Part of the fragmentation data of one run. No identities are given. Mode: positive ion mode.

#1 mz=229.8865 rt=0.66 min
mzs: [84.959, 111.900, 125.991, 139.908, 140.917, 155.893, 158.937, 173.903, 191.913, 214.914, 216.942]
intensities: [100, 15, 5, 5, 6, 23, 6, 16, 8, 7, 7]

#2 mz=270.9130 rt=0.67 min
mzs: [84.961, 102.971, 127.899, 139.914, 155.893, 158.930, 169.927, 173.905, 185.908, 186.897, 191.916, 201.895, 219.904, 229.889, 247.903]
intensities: [100, 6, 5, 13, 89, 5, 9, 34, 9, 6, 6, 14, 5, 10, 9]

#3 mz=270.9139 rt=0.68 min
mzs: [84.959, 127.896, 139.917, 145.906, 155.895, 157.933, 169.925, 173.904, 185.910, 191.920, 201.899, 213.913, 214.908, 219.910, 229.886, 247.903, 249.918]
intensities: [100, 6, 4, 5, 58, 9, 4, 46, 13, 4, 28, 4, 6, 11, 18, 11, 6]

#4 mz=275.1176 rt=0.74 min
mzs: [84.959, 85.025, 95.061, 97.033, 113.071, 114.074, 140.919, 158.923, 186.923, 203.941, 214.914, 232.930, 234.953, 251.928]
intensities: [11, 4, 27, 3, 100, 13, 7, 5, 6, 3, 18, 4, 3, 3]

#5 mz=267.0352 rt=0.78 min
mzs: [84.909, 97.034, 98.976, 104.107, 112.992, 116.985, 122.069, 124.990, 131.003, 138.055, 144.048, 155.011, 158.996, 161.013, 169.006, 191.020, 221.034, 239.044]
intensities: [4, 6, 100, 9, 7, 6, 8, 15, 8, 8, 6, 6, 19, 18, 5, 4, 17, 9]

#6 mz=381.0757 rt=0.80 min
mzs: [85.025, 112.042, 196.045, 202.059, 210.046, 213.052, 293.096, 293.162]
intensities: [7, 7, 7, 100, 6, 7, 12, 7]

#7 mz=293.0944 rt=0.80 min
mzs: [70.069, 98.975, 102.013, 104.011, 111.019, 111.048, 119.019, 120.030, 129.029, 132.025, 134.021, 141.032, 144.028, 147.032, 149.029, 154.040, 155.040, 156.038, 158.995, 162.038, 171.043, 184.051, 193.053, 202.061, 202.141, 203.029, 221.036, 233.006]
intensities: [5, 10, 8, 6, 10, 5, 4, 6, 13, 11, 5, 9, 4, 9, 6, 6, 4, 31, 4, 15, 30, 10, 27, 100, 6, 8, 8, 4]

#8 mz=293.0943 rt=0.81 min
mzs: [95.009, 98.018, 98.976, 111.026, 116.013, 119.020, 120.026, 125.019, 128.986, 129.030, 132.029, 134.026, 141.029, 147.031, 156.035, 156.128, 158.996, 162.033, 166.039, 171.042, 175.046, 177.036, 184.047, 193.054, 202.059, 221.031, 221.072, 239.055]
intensities: [4, 5, 4, 4, 4, 5, 10, 8, 3, 6, 7, 7, 13, 11, 20, 4, 4, 6, 6, 32, 4, 4, 11, 15, 100, 4, 4, 5]

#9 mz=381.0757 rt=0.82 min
mzs: [85.043, 127.035, 170.983, 193.050, 201.044, 202.061, 210.050, 221.032, 236.019, 254.033, 255.009, 292.107, 293.104, 296.043, 296.154]
intensities: [4, 3, 3, 4, 3, 100, 6, 4, 5, 3, 4, 3, 15, 4, 3]

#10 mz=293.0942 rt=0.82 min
mzs: [98.975, 99.050, 102.012, 119.017, 120.025, 125.014, 127.013, 129.031, 132.025, 139.040, 141.026, 145.048, 147.030, 148.045, 150.035, 153.034, 156.038, 162.033, 163.044, 171.042, 175.042, 184.048, 193.055, 202.061, 203.061, 216.054, 221.040, 239.041]
intensities: [9, 6, 4, 4, 9, 7, 5, 5, 9, 3, 6, 5, 8, 5, 6, 11, 21, 11, 4, 22, 7, 5, 23, 100, 4, 4, 5, 4]

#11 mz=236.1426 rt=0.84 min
mzs: [58.067, 60.055, 60.081, 75.042, 85.030, 87.046, 105.056, 120.043, 131.067]
intensities: [82, 35, 74, 100, 74, 43, 53, 41, 48]

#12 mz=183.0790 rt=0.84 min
mzs: [65.038, 69.033, 70.037, 71.047, 82.075, 83.014, 83.050, 85.028, 87.040, 91.053, 95.065, 115.052, 136.075, 138.059]
intensities: [7, 100, 12, 6, 6, 6, 27, 35, 9, 12, 7, 7, 12, 6]

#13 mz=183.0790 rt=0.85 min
mzs: [57.032, 61.030, 65.042, 69.033, 70.036, 71.047, 73.031, 81.034, 82.039, 83.049, 85.029, 87.042, 91.054, 95.057, 99.046, 111.042, 119.055, 123.044, 127.947, 129.058, 132.069, 136.073]
intensities: [5, 7, 5, 100, 5, 15, 8, 15, 6, 43, 40, 7, 14, 12, 9, 6, 5, 13, 6, 9, 6, 8]

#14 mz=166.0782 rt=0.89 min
mzs: [69.033, 77.040, 79.054, 91.055, 91.085, 93.071, 94.065, 95.052, 103.054, 104.053, 107.073, 120.081, 121.084, 121.145, 123.005, 130.085, 164.114]
intensities: [3, 10, 8, 7, 3, 5, 5, 4, 35, 6, 3, 100, 9, 3, 3, 3, 2]

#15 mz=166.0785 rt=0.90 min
mzs: [69.033, 77.040, 78.042, 79.056, 80.059, 84.959, 85.038, 91.055, 93.072, 94.069, 95.014, 95.049, 103.054, 104.059, 107.051, 120.044, 120.081, 121.083, 123.006, 123.044, 137.043]
intensities: [2, 6, 2, 7, 2, 3, 2, 7, 8, 3, 2, 3, 45, 4, 5, 2, 100, 11, 4, 3, 2]

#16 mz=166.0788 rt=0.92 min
mzs: [73.032, 77.039, 78.041, 79.055, 91.054, 93.071, 94.037, 94.071, 95.012, 103.054, 104.059, 105.042, 107.051, 119.071, 120.081, 121.085, 122.035, 122.066, 123.043, 124.074, 131.053]
intensities: [1, 9, 2, 5, 5, 12, 1, 2, 1, 45, 5, 1, 3, 2, 100, 6, 1, 2, 2, 1, 2]

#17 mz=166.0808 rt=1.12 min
mzs: [77.038, 79.054, 91.054, 91.074, 93.073, 103.054, 104.057, 105.072, 107.067, 120.082, 121.084]
intensities: [11, 8, 11, 7, 6, 54, 5, 9, 6, 100, 15]

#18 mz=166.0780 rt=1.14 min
mzs: [56.962, 77.040, 79.053, 91.052, 93.068, 95.046, 99.964, 102.967, 103.053, 120.081, 121.079, 131.046]
intensities: [4, 8, 13, 6, 9, 3, 3, 3, 54, 100, 4, 3]

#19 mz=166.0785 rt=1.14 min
mzs: [56.968, 77.039, 79.053, 91.056, 93.069, 94.073, 103.055, 104.056, 107.062, 112.951, 120.081, 121.091]
intensities: [3, 10, 9, 5, 8, 3, 51, 6, 4, 3, 100, 8]

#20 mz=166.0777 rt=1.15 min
mzs: [67.069, 77.042, 79.055, 80.058, 91.058, 93.069, 95.045, 103.055, 104.056, 105.079, 107.049, 112.959, 120.081, 121.083, 151.042]
intensities: [3, 11, 6, 3, 4, 16, 2, 60, 3, 3, 4, 3, 100, 13, 4]

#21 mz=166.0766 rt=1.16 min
mzs: [77.041, 79.052, 84.957, 91.055, 93.067, 103.055, 104.060, 105.044, 107.050, 120.081, 121.087]
intensities: [2, 10, 4, 4, 9, 53, 10, 3, 5, 100, 6]

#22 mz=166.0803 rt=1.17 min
mzs: [77.039, 78.041, 79.054, 91.053, 93.069, 103.055, 107.065, 120.081, 121.088, 121.125]
intensities: [13, 2, 13, 14, 5, 37, 2, 100, 6, 4]

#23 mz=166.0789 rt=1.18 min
mzs: [77.039, 79.051, 87.010, 91.054, 93.069, 94.067, 94.094, 103.055, 104.060, 107.048, 120.082, 121.091]
intensities: [9, 7, 4, 9, 12, 3, 4, 49, 4, 4, 100, 6]

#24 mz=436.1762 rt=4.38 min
mzs: [61.037, 81.033, 109.068, 115.041, 133.069, 145.051, 151.075, 152.080, 161.063, 169.085, 179.071, 180.075, 197.080, 198.081, 203.192, 221.188, 239.090]
intensities: [4, 4, 10, 5, 9, 6, 13, 4, 10, 6, 100, 18, 35, 8, 6, 6, 4]

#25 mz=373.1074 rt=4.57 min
mzs: [105.034, 106.035, 123.044, 141.016, 159.032, 170.136, 179.070, 180.070, 197.083, 215.093, 261.142]
intensities: [100, 5, 5, 16, 5, 6, 41, 7, 10, 5, 7]

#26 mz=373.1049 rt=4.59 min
mzs: [77.035, 105.034, 106.041, 109.068, 113.026, 141.022, 159.026, 179.073, 187.046, 197.081]
intensities: [5, 100, 4, 5, 5, 16, 6, 27, 5, 16]

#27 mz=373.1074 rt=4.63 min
mzs: [85.025, 86.030, 105.034, 106.036, 113.023, 123.043, 131.035, 141.019, 159.026, 161.086, 167.104, 179.072, 197.080, 265.140]
intensities: [4, 3, 100, 7, 8, 5, 3, 11, 4, 3, 2, 19, 11, 2]

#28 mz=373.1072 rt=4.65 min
mzs: [77.039, 85.028, 95.014, 103.040, 105.034, 105.072, 106.035, 107.035, 113.023, 114.037, 123.041, 131.036, 141.017, 159.030, 179.071, 180.074, 197.084]
intensities: [4, 3, 2, 2, 100, 5, 9, 2, 7, 2, 5, 2, 14, 3, 20, 3, 10]

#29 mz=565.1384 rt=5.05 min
mzs: [325.070, 337.067, 349.076, 355.078, 379.083, 380.076, 391.080, 409.095, 410.097, 415.110, 427.104, 428.107, 445.115, 451.101, 457.114, 469.134, 475.115, 476.108, 481.119, 493.116, 499.124, 500.130, 511.126, 512.124, 529.133, 530.134, 547.144, 548.147]
intensities: [17, 10, 10, 10, 25, 11, 11, 64, 12, 9, 100, 17, 20, 11, 16, 14, 12, 9, 19, 15, 20, 11, 56, 14, 38, 15, 46, 13]

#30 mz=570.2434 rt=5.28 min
mzs: [133.051, 137.060, 177.052, 179.075, 189.089, 201.100, 219.100, 220.105, 237.115, 249.114, 250.180, 299.140, 375.175, 376.149]
intensities: [6, 7, 40, 8, 7, 7, 100, 19, 8, 21, 6, 6, 5, 5]

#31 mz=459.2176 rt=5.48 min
mzs: [81.067, 93.074, 121.100, 129.102, 131.078, 149.097, 150.096, 167.108, 177.054, 292.187, 293.131, 311.147, 311.219, 360.934]
intensities: [7, 8, 7, 6, 7, 100, 12, 32, 11, 5, 17, 35, 6, 7]

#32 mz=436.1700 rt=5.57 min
mzs: [70.064, 127.039, 129.093, 133.063, 134.076, 145.054, 151.075, 151.121, 152.079, 161.059, 162.062, 169.094, 179.070, 180.079, 181.045, 197.082, 198.083, 203.235, 221.190, 323.107, 378.060]
intensities: [4, 3, 4, 11, 4, 3, 23, 3, 2, 17, 4, 6, 100, 15, 2, 69, 5, 3, 4, 2, 3]

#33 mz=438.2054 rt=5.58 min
mzs: [69.069, 70.062, 81.084, 83.085, 85.028, 95.051, 97.027, 110.063, 111.078, 111.147, 113.062, 127.036, 127.065, 129.090, 130.095, 145.055, 147.096, 149.079, 151.074, 161.060, 161.098, 179.071, 180.077, 181.088, 197.080, 198.098, 256.120, 274.133]
intensities: [7, 21, 6, 18, 15, 6, 9, 6, 11, 8, 15, 13, 6, 38, 9, 20, 9, 6, 17, 21, 7, 100, 26, 8, 65, 12, 6, 10]

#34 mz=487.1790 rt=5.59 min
mzs: [113.057, 131.072, 145.037, 163.108, 177.054, 178.056, 195.060, 207.062, 221.210, 321.090, 339.100]
intensities: [5, 5, 10, 6, 100, 12, 7, 7, 9, 10, 15]

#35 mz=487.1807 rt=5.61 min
mzs: [85.031, 145.029, 177.056, 178.059, 195.066, 197.070, 321.127, 339.103, 470.417]
intensities: [6, 7, 100, 18, 6, 5, 6, 11, 4]

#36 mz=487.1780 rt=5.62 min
mzs: [113.068, 177.056, 178.058, 195.056, 230.080, 321.111, 339.105, 340.113, 364.176]
intensities: [3, 100, 18, 7, 3, 5, 11, 4, 3]

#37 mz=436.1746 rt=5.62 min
mzs: [67.056, 70.064, 81.073, 83.087, 85.030, 111.079, 127.038, 129.095, 130.085, 131.069, 133.065, 135.081, 145.050, 149.110, 151.074, 152.079, 161.059, 163.037, 169.084, 179.071, 180.076, 197.082, 198.085, 237.131, 256.115, 267.066, 274.129, 335.317]
intensities: [2, 8, 4, 3, 3, 2, 4, 3, 2, 2, 4, 3, 5, 2, 19, 2, 14, 2, 5, 100, 13, 43, 4, 2, 3, 2, 3, 2]

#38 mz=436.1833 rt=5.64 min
mzs: [70.033, 70.063, 81.076, 85.027, 110.069, 113.058, 124.131, 127.040, 129.088, 130.085, 133.067, 135.082, 145.059, 147.105, 151.076, 161.060, 162.067, 169.086, 179.071, 180.075, 181.077, 187.059, 197.081, 197.173, 198.084, 256.119, 274.134, 323.121]
intensities: [2, 8, 2, 3, 2, 2, 2, 3, 5, 2, 6, 2, 2, 2, 20, 12, 2, 6, 100, 14, 2, 3, 48, 4, 8, 2, 4, 2]

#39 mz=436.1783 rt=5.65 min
mzs: [70.065, 81.070, 85.030, 97.031, 109.065, 111.041, 112.073, 113.063, 123.079, 128.074, 129.092, 130.087, 133.067, 145.054, 151.074, 152.079, 161.060, 162.063, 163.044, 169.083, 169.114, 170.086, 179.070, 180.075, 187.053, 197.081, 198.086, 274.126]
intensities: [8, 3, 2, 2, 2, 3, 2, 2, 2, 2, 6, 2, 8, 5, 14, 3, 15, 2, 3, 7, 2, 2, 100, 14, 3, 41, 8, 2]

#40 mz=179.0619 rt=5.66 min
mzs: [65.042, 67.054, 77.038, 79.054, 80.057, 81.036, 81.068, 89.037, 90.044, 91.055, 93.072, 103.057, 105.069, 106.072, 115.054, 117.031, 118.042, 119.048, 120.052, 133.065, 134.068, 135.040, 161.058, 163.046]
intensities: [4, 5, 21, 42, 7, 5, 13, 35, 10, 17, 6, 22, 100, 5, 19, 7, 10, 4, 6, 33, 7, 7, 26, 10]

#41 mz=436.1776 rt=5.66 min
mzs: [70.065, 81.071, 83.087, 85.026, 97.026, 109.030, 112.081, 127.039, 129.093, 130.088, 133.066, 135.077, 145.049, 145.077, 151.078, 152.080, 161.061, 169.081, 179.071, 180.076, 197.081, 198.084, 238.113, 256.116, 256.163, 274.135, 347.108, 355.100]
intensities: [10, 3, 1, 2, 1, 3, 2, 3, 3, 4, 5, 3, 2, 2, 17, 3, 15, 5, 100, 12, 47, 7, 2, 1, 2, 4, 1, 1]

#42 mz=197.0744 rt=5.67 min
mzs: [71.010, 77.043, 79.053, 81.071, 82.074, 91.051, 93.070, 95.049, 103.055, 105.071, 109.064, 123.085, 133.065, 134.090, 151.074, 161.060]
intensities: [6, 6, 40, 100, 13, 5, 4, 6, 12, 33, 8, 4, 30, 5, 5, 6]

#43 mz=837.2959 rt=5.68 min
mzs: [133.066, 163.058, 169.101, 178.116, 179.070, 180.082, 197.081, 198.088, 245.087, 257.106, 315.131, 325.111, 325.177, 327.120, 341.131, 342.117, 359.129, 360.139, 401.152, 459.250, 519.154]
intensities: [3, 3, 5, 4, 82, 6, 100, 18, 3, 4, 3, 4, 4, 3, 8, 3, 14, 4, 3, 3, 3]

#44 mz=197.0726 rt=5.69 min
mzs: [71.013, 77.038, 79.055, 81.071, 82.070, 91.056, 93.075, 95.089, 103.054, 105.069, 106.072, 109.066, 115.054, 133.063, 134.071, 135.079, 143.060, 151.075, 161.067]
intensities: [4, 9, 15, 100, 6, 5, 6, 7, 14, 51, 5, 11, 7, 36, 4, 6, 4, 10, 5]

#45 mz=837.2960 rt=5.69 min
mzs: [161.059, 179.072, 180.075, 197.083, 198.088, 199.084, 219.190, 257.100, 323.128, 325.110, 341.127, 359.136, 360.135, 400.221, 418.258, 501.307, 503.162, 519.196]
intensities: [5, 62, 7, 100, 17, 2, 3, 6, 4, 4, 8, 18, 10, 2, 3, 3, 4, 4]

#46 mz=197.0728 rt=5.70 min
mzs: [67.054, 71.008, 77.038, 79.053, 81.070, 82.071, 91.052, 95.084, 103.053, 105.069, 109.063, 111.034, 115.050, 123.079, 133.066, 151.069, 161.060]
intensities: [4, 4, 11, 13, 100, 5, 6, 11, 8, 29, 14, 4, 5, 3, 21, 4, 6]

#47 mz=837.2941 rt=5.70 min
mzs: [151.083, 163.061, 179.072, 180.076, 197.081, 198.084, 249.107, 250.120, 257.102, 323.108, 325.108, 341.128, 342.149, 359.143, 360.150, 485.274, 519.255, 537.214, 555.211, 761.914]
intensities: [2, 2, 58, 5, 100, 8, 3, 3, 3, 3, 4, 8, 2, 11, 5, 3, 2, 2, 3, 3]

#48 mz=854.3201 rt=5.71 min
mzs: [179.071, 180.072, 197.083, 198.086, 239.089, 257.096, 257.140, 341.122, 359.133, 359.196, 360.178, 361.273, 436.183, 437.187, 437.245, 616.159, 645.190]
intensities: [46, 7, 43, 9, 4, 12, 5, 7, 35, 11, 5, 4, 100, 28, 10, 5, 5]

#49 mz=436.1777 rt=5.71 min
mzs: [70.065, 81.070, 85.026, 91.040, 107.090, 109.060, 119.075, 130.088, 133.065, 134.073, 135.082, 135.114, 145.054, 151.076, 152.080, 153.071, 161.060, 162.064, 163.061, 169.089, 169.150, 179.071, 180.076, 181.083, 197.081, 198.087, 274.134, 325.128]
intensities: [6, 3, 2, 1, 1, 1, 1, 2, 7, 2, 1, 1, 2, 22, 3, 1, 20, 3, 2, 8, 1, 100, 11, 2, 60, 8, 1, 1]

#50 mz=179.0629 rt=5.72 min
mzs: [67.055, 77.038, 78.046, 79.053, 81.071, 89.038, 90.044, 91.053, 93.069, 99.002, 103.053, 105.070, 106.073, 115.055, 117.034, 118.040, 119.045, 131.045, 133.062, 134.068, 135.083, 145.026, 149.061, 161.063, 163.041, 164.049]
intensities: [7, 25, 9, 64, 12, 24, 11, 11, 7, 5, 38, 100, 7, 11, 10, 6, 6, 7, 37, 12, 12, 7, 15, 33, 14, 9]

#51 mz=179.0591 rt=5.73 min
mzs: [77.038, 79.029, 79.054, 81.070, 83.048, 89.037, 90.044, 91.053, 93.071, 103.054, 105.070, 106.043, 107.045, 115.052, 117.035, 117.070, 118.042, 121.026, 133.066, 135.085, 139.069, 145.026, 146.028, 149.060, 161.059, 163.045, 164.046, 165.056]
intensities: [20, 6, 100, 10, 6, 34, 8, 12, 11, 46, 82, 13, 11, 17, 19, 6, 15, 7, 39, 7, 7, 6, 7, 12, 46, 9, 6, 10]

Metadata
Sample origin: Eremophila obliquisepala
MS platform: micrOTOF-Q II
Preparation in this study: Leaf material extracted (weight normalised), 50% acetonitrile extract, LC-MS/MS on micrOTOF-Q II, used for feature-based molecular networking.
This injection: setting: eremean; material: leaf extract; phylogenetic clade: h12
Project: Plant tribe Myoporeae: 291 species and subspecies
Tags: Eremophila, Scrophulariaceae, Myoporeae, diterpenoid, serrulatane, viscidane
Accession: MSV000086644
